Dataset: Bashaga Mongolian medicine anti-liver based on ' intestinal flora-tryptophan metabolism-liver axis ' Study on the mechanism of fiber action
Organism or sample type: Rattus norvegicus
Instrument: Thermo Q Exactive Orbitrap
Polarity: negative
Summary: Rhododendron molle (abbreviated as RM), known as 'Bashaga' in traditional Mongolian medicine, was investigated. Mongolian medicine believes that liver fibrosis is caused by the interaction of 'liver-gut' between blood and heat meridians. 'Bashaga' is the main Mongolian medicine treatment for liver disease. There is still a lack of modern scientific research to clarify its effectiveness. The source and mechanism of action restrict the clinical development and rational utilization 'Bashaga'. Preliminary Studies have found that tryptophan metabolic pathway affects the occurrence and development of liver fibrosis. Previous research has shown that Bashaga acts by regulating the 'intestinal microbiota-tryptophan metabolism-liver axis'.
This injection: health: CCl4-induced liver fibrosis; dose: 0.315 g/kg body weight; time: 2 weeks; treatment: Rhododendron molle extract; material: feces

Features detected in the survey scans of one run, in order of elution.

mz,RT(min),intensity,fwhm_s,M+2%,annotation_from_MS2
117.927,0.99,7.4e5,56,-,
115.919,1.07,1.3e6,54,-,
209.948,1.10,8.6e6,8,13,
134.893,1.10,7.7e5,19,-,
306.939,1.13,7.8e6,10,-,
192.958,1.13,2.7e6,13,16,
175.968,1.13,2.1e6,15,15,
308.936,1.13,1.9e6,10,-,
275.906,1.13,1.0e6,13,-,
272.959,1.17,2.8e7,8,27,
289.949,1.17,1.5e7,8,28,
386.939,1.17,8.5e6,8,-,
288.936,1.17,6.1e6,8,15,
402.916,1.17,5.8e6,8,25,
387.940,1.17,3.7e6,8,-,
388.936,1.17,3.5e6,8,14,
244.963,1.17,3.5e6,10,26,
174.955,1.17,2.4e6,17,-,
516.897,1.17,2.0e6,8,45,
500.919,1.17,1.9e6,8,-,
261.954,1.17,1.9e6,10,27,
472.924,1.17,1.7e6,8,-,
403.929,1.17,1.5e6,8,38,
305.926,1.17,1.3e6,13,16,
502.917,1.17,1.2e6,8,-,
474.922,1.17,1.1e6,8,-,
501.921,1.17,1.0e6,8,-,
473.925,1.17,1.0e6,8,-,
419.907,1.17,9.7e5,8,30,
114.987,1.17,9.2e5,15,14,
358.944,1.17,8.9e5,8,-,
426.918,1.17,8.6e5,8,43,
262.930,1.17,8.2e5,10,-,
418.893,1.17,8.1e5,8,30,
488.902,1.17,7.4e5,8,-,
532.874,1.17,6.7e5,8,-,
130.982,1.24,1.5e6,17,-,
158.977,1.28,1.1e7,17,13,
226.965,1.28,7.5e6,6,15,
294.953,1.28,4.1e6,6,13,
362.941,1.28,2.5e6,6,-,
115.919,1.28,2.2e6,17,-,
424.908,1.28,9.7e5,6,-,
243.956,1.28,9.1e5,9,12,
408.934,1.28,8.7e5,6,-,
132.922,1.28,6.6e5,11,-,
112.984,1.31,4.1e6,9,-,
378.915,1.31,2.1e6,6,-,
248.960,1.31,1.8e6,9,-,
129.975,1.31,1.3e6,11,-,
310.927,1.31,1.2e6,6,-,
394.889,1.31,1.1e6,6,-,
264.934,1.31,1.0e6,9,-,
146.965,1.42,2.2e6,11,-,
219.845,1.45,1.0e6,6,-,
132.029,1.45,8.1e5,9,-,
164.835,1.45,8.0e5,8,-,
124.006,1.45,7.4e5,11,-,
221.842,1.45,6.9e5,6,-,
260.035,1.45,6.6e5,13,-,
146.045,1.49,1.3e7,11,-,
134.893,1.49,3.7e6,13,-,
215.032,1.49,3.0e6,8,33,
160.841,1.49,2.5e6,8,-,
162.838,1.49,2.3e6,8,-,
226.039,1.49,1.9e6,11,5,
128.034,1.49,1.6e6,6,-,
136.890,1.49,1.2e6,13,-,
278.981,1.49,7.8e5,8,-,
235.941,1.49,7.8e5,11,-,
131.081,1.53,3.5e6,11,-,
174.087,1.53,3.2e6,9,-,
179.055,1.53,8.0e5,17,-,
213.007,1.53,7.8e5,11,-,
243.018,1.53,7.5e5,9,-,
256.059,1.56,8.2e5,11,-,
227.023,1.60,1.5e6,17,5,
273.910,1.60,1.4e6,9,-,
275.907,1.60,9.7e5,9,-,
498.115,1.63,5.5e6,11,3,
139.006,1.63,1.3e6,11,-,
197.012,1.63,9.6e5,15,-,
308.099,1.63,8.5e5,11,-,
185.021,1.67,2.0e6,9,-,
283.078,1.67,1.5e6,15,-,
404.104,1.67,1.3e6,11,-,
442.159,1.67,7.0e5,9,-,
341.109,1.67,7.0e5,13,-,
161.045,1.67,6.5e5,11,-,
181.017,1.71,8.4e5,9,-,
203.067,1.74,2.1e6,13,-,
210.088,1.74,9.4e5,9,-,
241.899,1.88,7.0e5,36,-,
243.899,1.96,4.2e6,35,37,
146.045,2.23,7.4e5,17,-,
145.013,2.40,6.5e5,10,-,
134.046,2.44,1.0e6,8,-,
111.019,2.51,1.4e6,11,-,
115.919,2.68,1.7e6,54,4,
135.030,2.72,3.4e6,6,-,
158.045,2.72,2.2e6,10,-,
167.020,2.72,2.1e6,6,-,
191.001,2.72,2.0e6,8,-,
290.088,2.72,7.8e5,10,-,
250.951,2.72,7.1e5,8,-,
457.120,2.72,6.9e5,8,-,
151.025,2.75,9.3e6,8,-,
264.018,2.75,1.5e6,10,-,
128.034,2.75,1.3e6,8,-,
160.061,2.75,1.0e6,8,-,
202.071,2.75,8.0e5,19,-,
172.061,2.75,6.5e5,8,-,
206.996,2.78,2.5e6,10,5,
188.056,2.78,2.4e6,10,-,
292.104,2.78,1.2e6,13,-,
392.029,2.78,6.9e5,13,-,
227.067,2.78,6.5e5,10,-,
182.045,2.82,1.3e7,10,-,
138.055,2.82,3.9e6,10,-,
251.078,2.82,2.7e6,10,-,
267.073,2.82,1.1e6,8,-,C10H11N4O5-
275.023,2.82,9.8e5,15,-,
181.036,2.85,1.7e6,8,-,
241.083,2.89,9.6e5,8,-,
377.091,2.89,8.7e5,11,-,
165.041,2.92,1.6e6,11,-,
173.081,2.92,6.8e5,17,-,
131.034,2.96,1.6e6,6,-,
307.086,2.96,1.6e6,13,-,
156.066,2.96,7.0e5,17,-,
218.103,3.00,3.9e6,9,-,
233.103,3.03,8.5e5,11,-,
189.076,3.03,6.5e5,11,-,
160.039,3.07,2.3e6,11,-,
198.040,3.07,8.8e5,9,-,
206.045,3.10,4.6e6,9,-,
217.108,3.10,1.3e6,13,-,
184.061,3.14,2.3e6,9,-,
303.091,3.14,9.8e5,28,-,
383.092,3.14,6.5e5,11,-,
115.039,3.17,9.4e5,9,-,
278.067,3.17,9.3e5,13,-,
291.127,3.25,1.5e6,11,-,
469.081,3.25,1.3e6,11,-,
346.116,3.25,1.2e6,9,-,
260.104,3.25,8.3e5,9,-,
259.119,3.28,1.1e6,17,-,
441.122,3.28,1.1e6,13,-,
289.166,3.28,1.0e6,17,-,
245.139,3.28,9.1e5,17,-,
162.055,3.32,1.7e7,9,-,
160.039,3.32,6.8e6,9,-,
206.045,3.32,3.9e6,9,-,
296.617,3.32,1.1e6,11,-,
319.086,3.32,9.4e5,11,-,
455.102,3.32,8.6e5,11,-,
305.971,3.32,8.0e5,9,-,
215.092,3.32,7.5e5,26,-,
271.047,3.32,6.4e5,9,-,
259.155,3.35,4.0e6,11,-,
331.120,3.43,2.7e6,11,-,
134.893,3.43,2.1e6,32,-,
467.101,3.43,1.0e6,9,-,
345.101,3.43,8.0e5,34,-,
136.890,3.43,6.9e5,34,-,
243.123,3.46,2.9e7,11,-,
229.144,3.46,1.3e7,9,-,
287.186,3.46,1.1e7,9,-,
165.018,3.46,4.9e6,9,-,
195.065,3.46,1.9e6,9,-,
121.028,3.46,1.3e6,15,-,
437.091,3.46,1.3e6,9,-,
635.272,3.46,7.6e5,9,-,
333.137,3.46,7.3e5,9,-,
177.055,3.46,7.0e5,6,-,
427.233,3.46,6.9e5,26,-,
487.237,3.53,3.1e6,13,-,
185.027,3.53,1.2e6,11,-,
227.128,3.57,3.9e6,11,-,
361.223,3.57,3.1e6,23,-,
363.239,3.57,1.4e6,11,-,
144.044,3.57,1.1e6,11,-,
379.212,3.57,1.1e6,34,-,
529.338,3.57,1.0e6,11,-,
424.125,3.57,9.7e5,9,-,
287.150,3.57,9.4e5,39,-,
231.123,3.57,7.2e5,9,-,
253.071,3.57,7.0e5,11,-,
241.108,3.60,7.6e6,9,-,
209.045,3.60,3.7e6,9,-,
445.114,3.60,3.4e6,9,-,
285.171,3.60,2.4e6,19,-,
243.160,3.60,2.0e6,9,-,
289.165,3.60,1.7e6,11,-,
307.086,3.60,1.7e6,9,-,
649.287,3.60,1.5e6,11,-,
369.112,3.60,1.5e6,9,-,
447.130,3.60,1.3e6,11,-,
423.169,3.60,9.6e5,21,-,
405.119,3.60,9.2e5,11,-,
257.139,3.60,8.9e5,9,-,
441.122,3.60,8.9e5,11,-,
333.098,3.60,8.1e5,9,-,
419.211,3.60,7.9e5,15,-,
289.075,3.60,7.4e5,13,-,
301.165,3.64,3.7e7,8,-,
383.128,3.64,3.1e6,8,-,
173.081,3.64,3.0e6,8,-,
304.122,3.64,3.0e6,13,5,
371.128,3.64,2.4e6,8,-,
299.150,3.64,1.2e6,13,-,
381.192,3.64,9.5e5,8,-,
387.108,3.68,6.0e6,11,-,
471.242,3.68,6.7e5,15,-,
403.103,3.71,5.9e6,13,-,
385.144,3.75,2.5e7,11,3,
315.124,3.75,1.2e7,8,-,
361.129,3.75,6.5e6,11,-,
347.244,3.75,2.0e6,15,-,
251.059,3.75,1.6e6,8,-,
395.171,3.75,1.4e6,11,-,
359.207,3.75,1.2e6,23,-,
337.039,3.75,1.1e6,8,-,
317.106,3.75,9.7e5,13,-,
412.104,3.75,8.0e5,11,-,
353.127,3.75,7.2e5,15,-,
285.113,3.78,2.4e7,8,-,
329.103,3.78,2.1e7,11,2,
129.054,3.78,6.1e6,11,-,
343.212,3.78,3.6e6,15,-,
273.171,3.78,3.0e6,13,-,
241.123,3.78,1.9e6,8,-,
265.075,3.78,1.7e6,11,-,
121.028,3.78,1.3e6,11,-,
171.065,3.78,1.1e6,8,-,
245.139,3.78,1.1e6,13,-,
165.055,3.78,1.1e6,8,-,
527.322,3.78,9.6e5,25,-,
392.098,3.78,9.5e5,11,-,
403.234,3.78,9.2e5,23,-,
429.028,3.78,8.7e5,8,-,
351.084,3.78,7.5e5,11,-,
437.254,3.78,7.1e5,30,-,
541.208,3.78,7.0e5,15,-,
357.098,3.82,3.2e6,8,-,
347.114,3.82,2.5e6,13,-,
195.065,3.82,1.1e6,13,-,
491.286,3.82,8.4e5,17,-,
571.218,3.82,7.5e5,13,-,
223.097,3.82,7.0e5,9,-,
470.229,3.82,6.5e5,13,-,
389.124,3.85,1.9e7,11,3,
187.097,3.85,7.2e6,9,-,
345.228,3.85,2.8e6,19,-,
317.197,3.85,1.6e6,11,-,
391.140,3.85,1.5e6,11,-,
319.122,3.85,1.2e6,11,-,
365.233,3.85,1.1e6,11,-,
513.343,3.85,9.9e5,30,-,
492.296,3.85,9.3e5,11,-,
551.322,3.85,9.1e5,13,-,
501.216,3.85,8.8e5,17,-,
271.191,3.85,7.3e5,9,-,
385.093,3.85,7.0e5,11,-,
291.091,3.85,6.8e5,13,-,
495.296,3.85,6.6e5,21,-,
297.076,3.89,2.1e6,9,-,
601.229,3.89,1.8e6,11,10,
500.298,3.89,1.8e6,17,-,
419.135,3.89,1.7e6,13,-,
319.166,3.89,1.5e6,6,-,
389.254,3.89,1.1e6,23,-,
472.245,3.89,1.1e6,11,-,
449.145,3.89,8.7e5,9,-,
381.228,3.89,8.3e5,21,-,
881.397,3.89,6.8e5,11,-,
293.107,3.89,6.7e5,13,-,
405.156,3.92,2.0e6,13,-,
481.317,3.92,1.4e6,30,-,
345.134,3.92,1.2e6,11,-,
445.226,3.92,7.8e5,13,-,
512.268,3.92,7.8e5,11,24,
439.269,3.92,7.0e5,23,-,
361.165,3.96,5.8e6,9,-,
339.181,3.96,8.1e5,15,-,
271.155,3.96,7.7e5,32,-,
367.212,3.96,7.0e5,45,-,
419.080,3.96,7.0e5,11,-,
599.213,3.96,6.8e5,13,-,
687.269,3.96,6.6e5,13,-,
391.270,3.96,6.5e5,23,-,
375.145,3.99,7.9e6,9,-,
355.122,3.99,4.0e6,9,-,
583.182,3.99,3.7e6,13,8,
393.195,3.99,2.6e6,13,-,
389.164,3.99,1.8e6,26,-,
537.343,3.99,1.5e6,15,-,
387.239,3.99,1.2e6,26,-,
301.144,3.99,9.7e5,9,-,
633.293,3.99,9.2e5,13,-,
199.097,3.99,7.7e5,11,-,
431.174,3.99,7.2e5,34,-,
569.203,3.99,6.9e5,15,-,
385.132,3.99,6.8e5,13,-,
421.259,4.03,2.6e6,26,-,
485.221,4.03,2.2e6,13,-,
377.124,4.03,1.4e6,9,-,
479.301,4.03,1.1e6,41,-,
237.113,4.03,9.1e5,9,-,
569.278,4.03,8.9e5,15,-,
505.317,4.03,8.5e5,17,-,
435.166,4.07,2.0e6,9,-,
467.265,4.07,1.1e6,23,-,
379.249,4.07,1.1e6,26,-,
201.112,4.10,9.6e6,11,-,
673.291,4.10,2.2e6,9,-,
363.145,4.10,1.4e6,11,-,
359.270,4.10,6.5e5,9,-,
363.218,4.14,4.7e6,13,-,
365.233,4.14,4.6e6,11,-,
517.317,4.14,4.0e6,9,-,
503.337,4.14,2.6e6,11,-,
551.268,4.14,2.1e6,11,-,
567.263,4.14,1.9e6,15,-,
585.234,4.14,1.4e6,9,-,
365.197,4.14,1.3e6,13,-,
281.139,4.14,9.5e5,11,-,
607.313,4.14,6.8e5,13,-,
405.155,4.17,2.3e6,9,-,
423.275,4.24,1.6e7,9,4,
469.280,4.24,7.1e6,11,-,
403.270,4.24,1.3e6,9,-,
486.271,4.24,9.6e5,13,-,
403.249,4.24,9.6e5,34,-,
498.289,4.24,8.5e5,9,-,
611.344,4.24,7.0e5,15,-,
496.274,4.24,6.8e5,9,-,
345.228,4.28,6.3e6,9,-,
285.113,4.28,2.3e6,11,-,
511.327,4.28,1.8e6,13,-,
535.327,4.28,9.6e5,39,-,
251.128,4.28,8.6e5,9,-,
349.202,4.28,8.2e5,15,-,
305.187,4.32,1.9e6,9,-,
137.023,4.32,6.6e5,11,-,
409.190,4.35,5.0e6,24,4,
391.179,4.35,1.7e6,15,-,
555.299,4.35,1.4e6,11,-,
473.327,4.35,8.4e5,9,-,
407.280,4.39,6.7e7,11,4,
331.249,4.39,5.0e6,11,-,
443.257,4.39,1.2e6,9,41,
279.160,4.39,7.4e5,9,-,
831.561,4.39,6.4e5,19,19,
503.338,4.42,4.3e6,11,-,
367.249,4.42,1.7e6,11,-,
215.128,4.42,1.2e6,9,-,
497.348,4.46,7.5e5,11,-,
533.311,4.46,7.1e5,19,-,
256.061,4.46,6.6e5,7,-,
407.174,4.50,3.8e6,13,4,
583.295,4.50,1.0e6,13,-,
473.257,4.50,6.8e5,13,-,
569.314,4.53,5.3e6,11,-,
365.233,4.53,4.0e6,11,-,
553.284,4.53,2.8e6,19,-,
329.233,4.53,1.8e6,11,-,
448.306,4.53,1.1e6,6,-,
357.061,4.53,7.7e5,9,-,
519.333,4.53,7.4e5,17,-,
493.317,4.53,7.4e5,56,-,
453.285,4.57,4.0e7,11,5,
815.567,4.57,1.2e7,9,14,
393.195,4.57,1.1e7,11,3,
581.278,4.57,4.9e6,13,-,
401.087,4.57,2.6e6,9,-,
301.202,4.57,2.3e6,9,-,
475.267,4.57,2.2e6,22,-,
421.187,4.57,2.1e6,9,-,
375.181,4.57,1.8e6,11,-,
315.123,4.57,1.1e6,9,-,
837.548,4.57,9.4e5,11,-,
265.144,4.57,9.1e5,13,-,
553.210,4.57,8.8e5,11,-,
415.178,4.57,8.2e5,15,-,
227.128,4.57,7.9e5,11,-,
293.106,4.57,6.8e5,13,-,
487.306,4.60,1.2e7,15,-,
465.322,4.60,6.1e6,11,4,
297.113,4.60,3.4e6,9,-,
360.109,4.60,3.2e6,6,-,
420.130,4.60,2.2e6,9,-,
357.134,4.60,2.2e6,9,-,
451.270,4.60,1.4e6,43,-,
323.186,4.60,1.3e6,11,-,
895.592,4.60,9.4e5,11,25,
327.123,4.60,7.0e5,6,-,
501.322,4.64,6.7e6,9,-,
363.218,4.64,5.2e6,11,-,
405.264,4.64,4.2e6,39,-,
